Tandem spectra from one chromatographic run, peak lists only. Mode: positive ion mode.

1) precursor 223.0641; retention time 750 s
strong (>30%): 74.9305 87.9806 90.9078 91.0576 223.0633

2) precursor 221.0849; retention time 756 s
strong (>30%): 218.4225 218.4485
medium (5-30%): 73.0475 91.0577 110.3331 124.2259 132.7758 145.1104 215.5211 218.5003

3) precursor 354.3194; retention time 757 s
strong (>30%): 61.0112 75.0269 79.0217 93.0374 95.0165 117.0735 131.0891
medium (5-30%): 57.0706 62.9905 71.0861 77.0061 81.0008 91.0580 103.0578 107.0525 121.0680 135.0838 147.0841 149.0989 219.1570 313.2922 331.3024
weak (<5%): 53.0299 69.0704

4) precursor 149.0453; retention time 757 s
strong (>30%): 73.0473 75.0268 91.0579 93.0374 121.0285 149.0447
medium (5-30%): 56.9468 73.9505 81.0080 120.9658 121.0393

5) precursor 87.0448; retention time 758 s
strong (>30%): 69.0707 87.0447
medium (5-30%): 55.0549 56.9655 59.0500
weak (<5%): 53.0029 64.0436 67.0550 81.1000

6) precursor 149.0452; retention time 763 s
strong (>30%): 73.0473 75.0265 91.0581 121.0290 149.0452
medium (5-30%): 65.0392 93.0371

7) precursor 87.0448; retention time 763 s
strong (>30%): 69.0706 87.0448
medium (5-30%): 55.0552 56.9656 59.0500
weak (<5%): 84.0153

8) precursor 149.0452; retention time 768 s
strong (>30%): 73.0475 91.0580 93.0371 121.0287 149.0450
medium (5-30%): 75.0268 80.0557

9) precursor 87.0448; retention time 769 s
strong (>30%): 69.0706 87.0447
medium (5-30%): 55.0550 56.9655 59.0498

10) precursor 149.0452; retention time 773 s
strong (>30%): 73.0476 91.0580 121.0289 149.0452
medium (5-30%): 75.0271 93.0375 121.0394

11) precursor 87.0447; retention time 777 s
strong (>30%): 69.0707 87.0448
medium (5-30%): 55.0550 56.9655 59.0499
weak (<5%): 53.0030

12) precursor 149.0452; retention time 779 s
strong (>30%): 73.0475 75.0267 91.0578 93.0368 121.0287 149.0451
medium (5-30%): 97.0695 113.9896

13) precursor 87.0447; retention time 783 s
strong (>30%): 69.0706 87.0447
medium (5-30%): 56.9654 59.0498
weak (<5%): 53.0028

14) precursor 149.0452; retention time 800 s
strong (>30%): 65.0393 73.0475 75.0268 91.0584 93.0373 121.0287 149.0451
medium (5-30%): 56.9811 121.0384

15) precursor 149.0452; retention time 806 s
strong (>30%): 73.0474 91.0578 93.0369 121.0290 149.0450
medium (5-30%): 65.0395 75.0268 121.0375

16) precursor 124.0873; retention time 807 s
strong (>30%): 124.0873
medium (5-30%): 83.0610

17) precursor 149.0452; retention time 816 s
strong (>30%): 73.0476 91.0583 121.0290 149.0451
medium (5-30%): 65.0395 72.8949 74.0590 75.0270 93.0373

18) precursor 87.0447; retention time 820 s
strong (>30%): 69.0707 87.0447
medium (5-30%): 55.0550 56.9656 59.0499
weak (<5%): 53.0029

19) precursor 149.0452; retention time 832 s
strong (>30%): 73.0475 91.0580 93.0375 121.0289 149.0454
medium (5-30%): 93.1234 121.0383 121.0653

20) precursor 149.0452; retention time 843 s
strong (>30%): 73.0475 91.0582 93.0370 121.0285 149.0448
medium (5-30%): 75.0269 121.0389 130.0193

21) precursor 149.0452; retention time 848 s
strong (>30%): 73.0473 91.0583 121.0290 149.0451
medium (5-30%): 65.0392 75.0268 93.0369 93.9421

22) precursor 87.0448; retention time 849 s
strong (>30%): 69.0707 87.0448
medium (5-30%): 55.0550 56.9655 59.0497

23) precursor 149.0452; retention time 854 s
strong (>30%): 73.0475 91.0584 93.0372 121.0296 149.0451
medium (5-30%): 75.0267 83.8964 121.0389

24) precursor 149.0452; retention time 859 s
strong (>30%): 73.0474 91.0583 93.0373 121.0286 149.0449
medium (5-30%): 91.9282

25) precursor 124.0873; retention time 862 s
strong (>30%): 124.0872
medium (5-30%): 50.2592 83.0610 91.5011

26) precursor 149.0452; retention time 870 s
strong (>30%): 73.0476 91.0580 93.0370 121.0287 149.0449
medium (5-30%): 65.0394 75.0270 121.0390

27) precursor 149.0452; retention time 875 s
strong (>30%): 73.0476 75.0269 91.0582 93.0372 121.0289 149.0455
medium (5-30%): 65.0393 121.0381

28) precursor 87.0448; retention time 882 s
strong (>30%): 69.0707 87.0448
medium (5-30%): 55.0551 56.9656 59.0499
weak (<5%): 53.0029 58.0739

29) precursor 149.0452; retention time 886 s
strong (>30%): 73.0476 75.0268 91.0581 93.0371 121.0286 149.0452
medium (5-30%): 98.8955 106.0179 116.9221 121.0377

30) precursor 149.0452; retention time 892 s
strong (>30%): 73.0474 91.0580 93.0373 121.0288 149.0450
medium (5-30%): 66.0019

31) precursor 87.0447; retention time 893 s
strong (>30%): 69.0707 87.0447
medium (5-30%): 55.0551 56.9656 59.0500

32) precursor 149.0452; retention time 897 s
strong (>30%): 73.0477 91.0578 93.0371 121.0288 149.0447
medium (5-30%): 65.0393 75.0269 121.0391 124.0206

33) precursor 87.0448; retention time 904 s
strong (>30%): 69.0706 87.0447
medium (5-30%): 53.0030 55.0550 56.9655 59.0500
weak (<5%): 50.0188

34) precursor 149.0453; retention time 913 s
strong (>30%): 73.0478 91.0579 93.0375 121.0289 149.0454

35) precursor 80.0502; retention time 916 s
strong (>30%): 53.0030 80.0502
medium (5-30%): 52.2370 53.9982 71.6121

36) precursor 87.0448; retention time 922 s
strong (>30%): 69.0706 87.0447
medium (5-30%): 55.0552 56.9657 59.0499

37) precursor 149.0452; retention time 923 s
strong (>30%): 73.0473 75.0267 91.0582 121.0289 149.0447
medium (5-30%): 93.0372

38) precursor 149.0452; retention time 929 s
strong (>30%): 73.0475 75.0270 91.0579 93.0375 121.0289 149.0455

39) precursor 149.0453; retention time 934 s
strong (>30%): 73.0474 75.0271 91.0578 93.0371 121.0286 149.0450
medium (5-30%): 65.0394 75.9982 102.0001

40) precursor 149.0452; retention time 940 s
strong (>30%): 73.0474 75.0269 91.0579 93.0373 121.0290 149.0450
medium (5-30%): 65.0395 107.9557

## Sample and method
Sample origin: Escherichia coli
MS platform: Q Exactive HF
Preparation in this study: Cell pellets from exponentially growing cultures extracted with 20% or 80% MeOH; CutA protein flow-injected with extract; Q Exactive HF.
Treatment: CutA protein flow injection
Genotype: wild type
Extract: 20% methanol
Study: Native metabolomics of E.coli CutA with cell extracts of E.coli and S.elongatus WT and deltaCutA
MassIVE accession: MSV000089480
